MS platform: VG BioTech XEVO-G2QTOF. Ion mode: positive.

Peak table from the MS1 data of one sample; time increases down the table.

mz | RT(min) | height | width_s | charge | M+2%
113.962 | 1.12 | 1.7e2 | 3 | - | -
130.969 | 1.12 | 2.0e2 | 10 | - | -
161.045 | 1.12 | 1.5e2 | 3 | - | -
245.112 | 1.13 | 2.0e2 | 4 | - | -
335.979 | 1.13 | 1.7e2 | 10 | - | -
334.970 | 1.14 | 2.5e2 | 5 | - | -
130.125 | 1.14 | 2.0e2 | 3 | - | -
344.085 | 1.14 | 2.0e2 | 3 | - | -
131.032 | 1.14 | 2.0e2 | 3 | - | -
229.975 | 1.14 | 1.9e2 | 6 | - | -
158.964 | 1.15 | 3.4e2 | 1 | - | -
321.956 | 1.15 | 2.5e2 | 2 | - | -
134.046 | 1.15 | 1.1e2 | 7 | - | -
202.948 | 1.16 | 4.4e2 | 7 | - | -
115.039 | 1.16 | 3.4e2 | 8 | - | -
344.098 | 1.16 | 1.6e2 | 4 | - | -
356.160 | 1.16 | 1.5e2 | 4 | - | -
177.039 | 1.16 | 1.5e2 | 1 | - | -
495.025 | 1.16 | 1.4e2 | 4 | - | -
342.139 | 1.16 | 1.3e2 | 5 | - | -
113.966 | 1.16 | 1.2e2 | 3 | - | -
153.127 | 1.16 | 1.2e2 | 10 | - | -
275.997 | 1.16 | 2.3e2 | 4 | - | -
259.960 | 1.16 | 1.9e2 | 4 | - | -
171.029 | 1.16 | 1.8e2 | 13 | - | -
98.981 | 1.16 | 1.7e2 | 5 | - | -
113.960 | 1.16 | 1.6e2 | 6 | - | -
286.913 | 1.16 | 1.4e2 | 3 | - | -
172.976 | 1.16 | 1.3e2 | 3 | - | -
130.052 | 1.17 | 2.8e2 | 6 | - | -
128.950 | 1.17 | 2.5e2 | 6 | - | -
356.154 | 1.19 | 2.6e2 | 3 | - | -
116.068 | 1.19 | 1.2e2 | 6 | - | -
72.081 | 1.20 | 3.7e2 | 6 | - | -
115.033 | 1.20 | 2.0e2 | 3 | - | -
130.962 | 1.20 | 1.4e2 | 8 | - | -
544.075 | 1.20 | 1.2e2 | 5 | - | -
310.086 | 1.21 | 2.1e2 | 1 | - | -
172.058 | 1.21 | 2.0e2 | 4 | - | -
343.917 | 1.22 | 1.9e2 | 6 | - | -
242.987 | 1.22 | 1.2e2 | 8 | - | -
140.006 | 1.22 | 2.8e2 | 4 | - | -
201.953 | 1.22 | 2.8e2 | 5 | - | -
124.039 | 1.23 | 4.1e2 | 6 | - | -
335.987 | 1.23 | 1.7e2 | 8 | - | -
182.985 | 1.23 | 1.2e2 | 7 | - | -
186.110 | 1.24 | 3.1e2 | 4 | - | -
146.091 | 1.24 | 3.0e2 | 4 | - | -
189.044 | 1.25 | 3.3e2 | 10 | - | -
179.053 | 1.25 | 2.3e2 | 4 | - | -
307.076 | 1.25 | 1.7e2 | 3 | - | -
409.012 | 1.26 | 4.2e2 | 7 | - | -
219.095 | 1.26 | 2.7e2 | 5 | - | -
232.981 | 1.26 | 1.3e2 | 4 | - | -
143.033 | 1.27 | 3.6e2 | 4 | - | -
160.060 | 1.27 | 2.8e2 | 5 | - | -
160.098 | 1.27 | 2.3e2 | 6 | - | -
407.996 | 1.27 | 1.7e2 | 5 | - | -
143.960 | 1.27 | 1.6e2 | 9 | - | -
426.016 | 1.27 | 1.3e2 | 2 | - | -
187.938 | 1.27 | 1.3e2 | 7 | - | -
149.929 | 1.27 | 1.2e2 | 9 | - | -
166.084 | 1.28 | 3.0e2 | 6 | - | -
97.026 | 1.30 | 1.6e2 | 6 | - | -
142.125 | 1.33 | 4.2e2 | 8 | - | -
335.071 | 1.33 | 3.6e2 | 7 | 1 | -
140.006 | 1.33 | 3.3e2 | 6 | - | -
128.949 | 1.34 | 3.5e2 | 8 | - | -
116.070 | 1.34 | 1.6e2 | 10 | - | -
98.985 | 1.34 | 1.5e2 | 6 | - | -
262.997 | 1.34 | 1.4e2 | 11 | - | -
394.999 | 1.34 | 1.4e2 | 6 | - | -
133.032 | 1.36 | 4.3e2 | 6 | - | -
172.978 | 1.36 | 2.7e2 | 6 | - | -
201.950 | 1.36 | 2.3e2 | 9 | - | -
113.963 | 1.37 | 1.6e2 | 3 | - | -
245.947 | 1.37 | 1.3e2 | 14 | - | -
148.057 | 1.38 | 3.5e2 | 16 | - | -
231.098 | 1.38 | 3.0e2 | 3 | - | -
344.136 | 1.38 | 1.9e2 | 5 | - | -
127.039 | 1.38 | 1.8e2 | 12 | - | -
143.032 | 1.38 | 1.6e2 | 12 | - | -
202.947 | 1.39 | 2.6e2 | 7 | - | -
130.966 | 1.39 | 2.5e2 | 10 | - | -
263.018 | 1.39 | 2.4e2 | 10 | - | -
381.082 | 1.40 | 2.9e2 | 10 | - | -
251.067 | 1.40 | 2.8e2 | 9 | - | -
189.039 | 1.40 | 2.8e2 | 10 | - | -
290.081 | 1.40 | 1.6e2 | 5 | - | -
394.980 | 1.42 | 3.2e2 | 4 | - | -
130.023 | 1.42 | 2.4e2 | 6 | - | -
451.051 | 1.42 | 1.4e2 | 5 | - | -
439.975 | 1.43 | 2.2e2 | 9 | - | -
144.098 | 1.43 | 2.1e2 | 5 | - | -
190.108 | 1.43 | 2.1e2 | 13 | - | -
335.975 | 1.43 | 1.5e2 | 10 | - | -
154.085 | 1.46 | 2.5e2 | 5 | - | -
158.957 | 1.46 | 1.6e2 | 7 | - | -
115.041 | 1.46 | 1.3e2 | 6 | - | -
186.111 | 1.48 | 1.9e2 | 7 | - | -
303.988 | 1.48 | 1.4e2 | 10 | - | -
391.988 | 1.49 | 2.9e2 | 4 | - | -
492.902 | 1.49 | 2.2e2 | 4 | - | -
166.087 | 1.49 | 2.0e2 | 9 | - | -
336.955 | 1.49 | 1.1e2 | 7 | - | -
440.985 | 1.51 | 3.6e2 | 13 | - | -
193.033 | 1.51 | 2.6e2 | 6 | - | -
215.013 | 1.51 | 1.9e2 | 11 | - | -
381.072 | 1.51 | 1.8e2 | 4 | - | -
143.036 | 1.51 | 1.8e2 | 13 | - | -
440.965 | 1.51 | 1.6e2 | 6 | - | -
215.016 | 1.52 | 2.7e2 | 9 | - | -
442.985 | 1.52 | 1.7e2 | 5 | - | -
347.976 | 1.52 | 1.7e2 | 8 | - | -
202.956 | 1.54 | 2.7e2 | 9 | - | -
212.006 | 1.54 | 1.6e2 | 12 | - | -
364.114 | 1.54 | 1.3e2 | 5 | - | -
291.976 | 1.54 | 1.3e2 | 6 | - | -
128.949 | 1.55 | 3.0e2 | 5 | - | -
140.004 | 1.55 | 2.6e2 | 6 | - | -
123.054 | 1.55 | 2.4e2 | 7 | - | -
277.020 | 1.55 | 2.0e2 | 5 | - | -
143.954 | 1.55 | 1.9e2 | 10 | - | -
68.997 | 1.55 | 1.6e2 | 21 | - | -
277.066 | 1.55 | 1.6e2 | 17 | - | -
206.015 | 1.55 | 1.4e2 | 5 | - | -
186.980 | 1.55 | 1.3e2 | 13 | - | -
229.156 | 1.55 | 1.1e2 | 5 | - | -
162.074 | 1.56 | 1.5e2 | 5 | - | -
164.073 | 1.59 | 2.0e2 | 7 | - | -
120.068 | 1.59 | 1.9e2 | 7 | - | -
364.117 | 1.60 | 1.2e2 | 2 | - | -
664.129 | 1.60 | 1.2e2 | 2 | - | -
136.073 | 1.61 | 2.8e2 | 2 | - | -
332.563 | 1.61 | 2.1e2 | 6 | - | -
256.128 | 1.61 | 1.6e2 | 4 | - | -
123.043 | 1.61 | 1.2e2 | 6 | - | -
165.056 | 1.62 | 3.9e2 | 2 | - | -
291.948 | 1.62 | 2.9e2 | 3 | - | -
143.961 | 1.62 | 2.0e2 | 1 | - | -
241.158 | 1.62 | 1.4e2 | 3 | - | -
393.986 | 1.62 | 3.3e2 | 2 | - | -
245.945 | 1.62 | 1.4e2 | 3 | - | -
147.043 | 1.62 | 1.4e2 | 6 | - | -
127.036 | 1.62 | 1.3e2 | 3 | - | -
344.101 | 1.63 | 1.5e2 | 2 | - | -
287.972 | 1.63 | 1.4e2 | 2 | - | -
381.079 | 1.63 | 2.9e2 | 6 | - | -
664.112 | 1.63 | 1.3e2 | 5 | - | -
215.017 | 1.63 | 1.3e2 | 2 | - | -
182.983 | 1.64 | 1.5e2 | 2 | - | -
332.567 | 1.64 | 1.2e2 | 2 | - | -
143.958 | 1.64 | 2.2e2 | 3 | - | -
188.093 | 1.64 | 1.7e2 | 3 | - | -
263.020 | 1.64 | 1.2e2 | 3 | - | -
344.088 | 1.65 | 3.5e2 | 4 | - | -
186.955 | 1.65 | 1.8e2 | 1 | - | -
428.030 | 1.65 | 1.3e2 | 2 | - | -
182.978 | 1.65 | 1.1e2 | 1 | - | -
198.149 | 1.65 | 2.9e2 | 3 | - | -
130.008 | 1.65 | 2.0e2 | 3 | - | -
335.945 | 1.65 | 1.7e2 | 1 | - | -
159.962 | 1.65 | 1.2e2 | 3 | - | -
184.982 | 1.65 | 1.8e2 | 1 | - | -
166.060 | 1.65 | 1.4e2 | 1 | - | -
153.128 | 1.65 | 1.2e2 | 2 | - | -
157.997 | 1.66 | 1.4e2 | 1 | - | -
143.034 | 1.66 | 1.7e2 | 1 | - | -
169.976 | 1.66 | 1.5e2 | 3 | - | -
172.059 | 1.66 | 1.2e2 | 4 | - | -
114.055 | 1.67 | 3.0e2 | 2 | - | -
344.134 | 1.67 | 1.6e2 | 2 | - | -
127.040 | 1.67 | 1.4e2 | 1 | - | -
166.056 | 1.67 | 1.3e2 | 2 | - | -
145.052 | 1.67 | 1.2e2 | 2 | - | -
277.070 | 1.68 | 2.6e2 | 2 | - | -
184.987 | 1.68 | 1.8e2 | 2 | - | -
174.075 | 1.68 | 1.7e2 | 2 | - | -
128.952 | 1.68 | 3.6e2 | 2 | - | -
189.037 | 1.68 | 1.7e2 | 1 | - | -
275.988 | 1.68 | 1.2e2 | 2 | - | -
113.963 | 1.69 | 2.8e2 | 1 | - | -
158.003 | 1.69 | 2.0e2 | 2 | - | -
175.026 | 1.69 | 1.4e2 | 2 | - | -
149.930 | 1.70 | 1.2e2 | 1 | - | -
182.987 | 1.70 | 2.3e2 | 1 | - | -
287.975 | 1.70 | 1.3e2 | 4 | - | -
183.085 | 1.70 | 1.9e2 | 4 | - | -
393.980 | 1.70 | 1.5e2 | 3 | - | -
198.140 | 1.70 | 1.3e2 | 2 | - | -
143.959 | 1.71 | 1.8e2 | 2 | - | -
171.991 | 1.71 | 1.3e2 | 4 | - | -
277.067 | 1.72 | 2.7e2 | 2 | - | -
148.057 | 1.72 | 1.5e2 | 7 | - | -
151.035 | 1.72 | 1.2e2 | 2 | - | -
147.028 | 1.72 | 2.7e2 | 4 | - | -
201.958 | 1.72 | 1.9e2 | 3 | - | -
335.943 | 1.72 | 1.4e2 | 4 | - | -
344.083 | 1.73 | 1.2e2 | 4 | - | -
277.063 | 1.76 | 2.0e2 | 6 | - | -
137.080 | 1.76 | 1.3e2 | 5 | - | -
157.012 | 1.76 | 4.3e2 | 5 | - | -
251.140 | 1.76 | 3.4e2 | 5 | - | -
229.157 | 1.76 | 2.6e2 | 4 | - | -
186.113 | 1.76 | 1.3e2 | 3 | - | -
170.083 | 1.76 | 1.2e2 | 3 | - | -
230.984 | 1.77 | 3.0e2 | 7 | - | -
119.047 | 1.77 | 2.9e2 | 3 | - | -
158.003 | 1.77 | 2.3e2 | 3 | - | -
188.997 | 1.77 | 1.3e2 | 4 | - | -
175.086 | 1.78 | 4.4e2 | 4 | - | -
123.042 | 1.78 | 3.5e2 | 4 | - | -
166.071 | 1.78 | 2.2e2 | 3 | - | -
127.038 | 1.78 | 1.6e2 | 6 | - | -
213.980 | 1.78 | 1.5e2 | 4 | - | -
229.153 | 1.78 | 3.1e2 | 4 | - | -
381.085 | 1.78 | 1.9e2 | 5 | - | -
142.123 | 1.79 | 2.9e2 | 8 | - | -
242.065 | 1.79 | 1.7e2 | 3 | - | -
226.072 | 1.79 | 1.4e2 | 8 | - | -
176.092 | 1.80 | 2.8e2 | 4 | - | -
414.231 | 1.80 | 2.0e2 | 3 | - | -
322.108 | 1.81 | 1.9e2 | 3 | - | -
130.084 | 1.81 | 1.3e2 | 3 | - | -
186.960 | 1.83 | 1.8e2 | 5 | - | -
410.201 | 1.84 | 1.4e2 | 2 | - | -
136.061 | 1.85 | 2.7e2 | 4 | - | -
87.099 | 1.86 | 3.0e2 | 4 | - | -
176.037 | 1.86 | 2.9e2 | 6 | - | -
130.009 | 1.86 | 2.4e2 | 5 | - | -
158.002 | 1.87 | 4.0e2 | 5 | - | -
110.019 | 1.90 | 2.1e2 | 6 | - | -
171.994 | 1.90 | 1.7e2 | 6 | - | -
308.080 | 1.90 | 1.4e2 | 5 | - | -
306.097 | 1.90 | 1.8e2 | 4 | - | -
269.152 | 1.90 | 1.7e2 | 4 | - | -
140.107 | 1.90 | 1.4e2 | 7 | - | -
111.006 | 1.91 | 2.4e2 | 4 | - | -
405.089 | 1.91 | 2.1e2 | 4 | - | -
128.951 | 1.92 | 4.0e2 | 7 | - | -
186.955 | 1.92 | 2.5e2 | 9 | - | -
405.107 | 1.92 | 1.6e2 | 6 | - | -
156.065 | 1.92 | 1.5e2 | 7 | - | -
147.931 | 1.92 | 1.2e2 | 2 | - | -
259.075 | 1.92 | 2.5e2 | 7 | - | -
477.131 | 1.92 | 1.3e2 | 3 | - | -
111.018 | 1.93 | 2.2e2 | 1 | - | -
356.132 | 1.93 | 1.2e2 | 3 | - | -
120.078 | 1.93 | 3.0e2 | 5 | - | -
157.011 | 1.93 | 2.0e2 | 4 | - | -
267.097 | 1.94 | 2.9e2 | 3 | - | -
113.964 | 1.94 | 2.0e2 | 3 | - | -
154.989 | 1.94 | 1.5e2 | 4 | - | -
186.074 | 1.95 | 3.7e2 | 3 | - | -
308.091 | 1.95 | 3.2e2 | 3 | - | -
182.985 | 1.95 | 3.6e2 | 5 | - | -
127.040 | 1.95 | 1.9e2 | 2 | - | -
237.090 | 1.96 | 4.1e2 | 3 | - | -
477.123 | 1.96 | 1.7e2 | 4 | - | -
204.984 | 1.96 | 2.8e2 | 3 | - | -
151.039 | 1.96 | 2.5e2 | 1 | - | -
163.039 | 1.96 | 2.3e2 | 4 | - | -
143.039 | 1.96 | 1.6e2 | 1 | - | -
165.053 | 1.96 | 1.4e2 | 4 | - | -
349.087 | 1.97 | 1.9e2 | 3 | - | -
265.155 | 1.97 | 1.8e2 | 3 | - | -
310.057 | 1.97 | 1.5e2 | 3 | - | -
130.047 | 1.97 | 1.4e2 | 4 | - | -
422.115 | 1.97 | 1.3e2 | 3 | - | -
171.028 | 1.97 | 1.3e2 | 4 | - | -
116.052 | 1.97 | 2.8e2 | 2 | - | -
138.091 | 1.97 | 2.4e2 | 3 | - | -
176.028 | 1.97 | 2.1e2 | 2 | - | -
146.058 | 1.97 | 2.0e2 | 3 | - | -
348.075 | 1.97 | 1.2e2 | 3 | - | -
289.050 | 1.98 | 1.5e2 | 2 | - | -
232.978 | 1.98 | 1.5e2 | 3 | - | -
202.176 | 1.98 | 2.3e2 | 2 | - | -
346.113 | 1.98 | 1.5e2 | 3 | - | -
422.106 | 1.98 | 1.2e2 | 2 | - | -
308.088 | 1.98 | 2.7e2 | 3 | - | -
114.055 | 1.99 | 1.4e2 | 3 | - | -
127.037 | 1.99 | 1.2e2 | 2 | - | -
137.058 | 1.99 | 1.2e2 | 3 | - | -
171.991 | 1.99 | 1.8e2 | 2 | - | -
197.084 | 1.99 | 1.8e2 | 1 | - | -
113.962 | 1.99 | 1.7e2 | 5 | - | -
146.062 | 1.99 | 1.6e2 | 2 | - | -
308.085 | 1.99 | 1.6e2 | 2 | - | -
415.104 | 1.99 | 1.3e2 | 2 | - | -
121.063 | 2.00 | 1.9e2 | 3 | - | -
145.049 | 2.00 | 1.8e2 | 3 | - | -
202.949 | 2.00 | 4.0e2 | 2 | - | -
182.983 | 2.00 | 2.8e2 | 6 | - | -
197.078 | 2.00 | 2.3e2 | 4 | - | -
457.176 | 2.00 | 1.3e2 | 3 | - | -
128.950 | 2.01 | 4.3e2 | 6 | - | -
259.076 | 2.01 | 3.9e2 | 3 | - | -
184.983 | 2.01 | 1.7e2 | 8 | - | -
123.044 | 2.01 | 1.4e2 | 1 | - | -
142.122 | 2.01 | 1.1e2 | 2 | - | -
457.187 | 2.01 | 3.3e2 | 3 | - | -
307.084 | 2.01 | 2.5e2 | 3 | 2 | -
302.085 | 2.01 | 2.0e2 | 3 | - | -
112.017 | 2.01 | 1.8e2 | 2 | - | -
282.133 | 2.01 | 1.6e2 | 2 | - | -
154.988 | 2.01 | 1.4e2 | 6 | - | -
124.037 | 2.03 | 1.9e2 | 5 | - | -
186.955 | 2.03 | 3.3e2 | 5 | - | -
141.959 | 2.03 | 2.9e2 | 7 | - | -
169.978 | 2.03 | 2.6e2 | 8 | - | -
209.093 | 2.03 | 1.9e2 | 4 | - | -
310.054 | 2.03 | 1.6e2 | 3 | - | -
351.097 | 2.03 | 1.5e2 | 5 | - | -
182.079 | 2.03 | 1.2e2 | 5 | - | -
291.090 | 2.06 | 2.8e2 | 3 | - | -
153.039 | 2.06 | 2.3e2 | 4 | - | -
114.052 | 2.06 | 1.1e2 | 3 | - | -
229.105 | 2.06 | 3.9e2 | 3 | - | -
319.049 | 2.06 | 2.7e2 | 4 | - | -
171.992 | 2.06 | 2.4e2 | 7 | - | -
144.065 | 2.06 | 2.2e2 | 3 | - | -
85.025 | 2.06 | 1.5e2 | 5 | - | -
145.050 | 2.07 | 2.4e2 | 4 | - | -
102.012 | 2.07 | 1.2e2 | 9 | - | -
325.091 | 2.07 | 1.2e2 | 3 | - | -
97.027 | 2.08 | 1.5e2 | 1 | - | -
310.191 | 2.08 | 1.2e2 | 1 | - | -
129.019 | 2.08 | 2.5e2 | 3 | - | -
308.087 | 2.08 | 2.1e2 | 2 | - | -
538.122 | 2.08 | 1.7e2 | 2 | - | -
339.067 | 2.08 | 1.5e2 | 2 | - | -
318.046 | 2.09 | 1.7e2 | 2 | - | -
166.070 | 2.09 | 1.6e2 | 4 | - | -
167.087 | 2.09 | 1.7e2 | 3 | - | -
456.198 | 2.09 | 1.7e2 | 2 | - | -
606.246 | 2.10 | 3.3e2 | 2 | - | -
197.059 | 2.10 | 1.6e2 | 2 | - | -
304.077 | 2.10 | 1.3e2 | 3 | - | -
111.020 | 2.10 | 3.8e2 | 2 | - | -
169.975 | 2.10 | 3.7e2 | 1 | - | -
307.085 | 2.10 | 2.2e2 | 2 | - | -
181.051 | 2.10 | 2.0e2 | 1 | - | -
355.095 | 2.10 | 1.9e2 | 1 | - | -
148.060 | 2.10 | 1.8e2 | 2 | - | -
147.930 | 2.10 | 1.2e2 | 4 | - | -
477.121 | 2.11 | 1.9e2 | 2 | - | -
158.074 | 2.11 | 1.2e2 | 1 | - | -
129.016 | 2.12 | 2.8e2 | 3 | - | -
130.008 | 2.12 | 2.7e2 | 4 | - | -
139.003 | 2.12 | 1.7e2 | 8 | - | -
113.965 | 2.12 | 1.2e2 | 2 | - | -
286.129 | 2.12 | 2.3e2 | 3 | - | -
286.139 | 2.12 | 4.3e2 | 4 | - | -
352.229 | 2.12 | 4.3e2 | 4 | - | -
476.123 | 2.12 | 3.9e2 | 3 | - | -
308.090 | 2.13 | 1.8e2 | 3 | - | -
88.111 | 2.14 | 3.6e2 | 3 | - | -
506.132 | 2.14 | 2.8e2 | 3 | - | -
150.072 | 2.14 | 2.1e2 | 5 | - | -
458.206 | 2.14 | 2.1e2 | 3 | - | -
161.023 | 2.15 | 1.4e2 | 5 | - | -
190.106 | 2.15 | 1.4e2 | 4 | - | -
197.037 | 2.15 | 1.2e2 | 9 | - | -
426.027 | 2.16 | 3.4e2 | 6 | - | -
145.030 | 2.16 | 1.4e2 | 3 | - | -
409.064 | 2.17 | 2.2e2 | 4 | - | -
179.034 | 2.17 | 1.5e2 | 3 | - | -
321.093 | 2.17 | 1.2e2 | 5 | - | -
798.109 | 2.17 | 1.2e2 | 3 | - | -
141.050 | 2.17 | 1.2e2 | 2 | - | -
370.242 | 2.18 | 4.1e2 | 4 | - | -
139.038 | 2.18 | 3.7e2 | 7 | - | -
313.089 | 2.18 | 3.2e2 | 4 | - | -
412.065 | 2.18 | 2.8e2 | 6 | - | -
111.044 | 2.18 | 1.8e2 | 5 | - | -
135.041 | 2.18 | 1.5e2 | 5 | - | -
139.003 | 2.18 | 1.4e2 | 7 | - | -
175.059 | 2.18 | 1.4e2 | 5 | - | -
443.160 | 2.18 | 3.2e2 | 6 | - | -
157.051 | 2.18 | 2.5e2 | 3 | - | -
426.016 | 2.18 | 2.3e2 | 3 | - | -
337.084 | 2.18 | 2.3e2 | 3 | - | -
129.055 | 2.18 | 2.3e2 | 3 | - | -
321.106 | 2.18 | 2.1e2 | 3 | - | -
143.042 | 2.22 | 1.5e2 | 4 | - | -
373.116 | 2.22 | 3.5e2 | 4 | - | -
147.064 | 2.22 | 2.2e2 | 7 | - | -
128.954 | 2.23 | 2.6e2 | 2 | - | -
291.087 | 2.23 | 2.5e2 | 4 | - | -
302.067 | 2.24 | 2.1e2 | 5 | - | -
157.049 | 2.25 | 3.9e2 | 3 | - | -
113.963 | 2.25 | 2.0e2 | 3 | - | -
153.056 | 2.25 | 1.7e2 | 3 | - | -
258.133 | 2.25 | 1.6e2 | 2 | - | -
341.064 | 2.25 | 1.2e2 | 3 | - | -
149.020 | 2.25 | 1.2e2 | 4 | - | -
438.175 | 2.25 | 1.3e2 | 5 | - | -
308.088 | 2.26 | 2.2e2 | 3 | - | -
536.180 | 2.26 | 2.1e2 | 3 | - | -
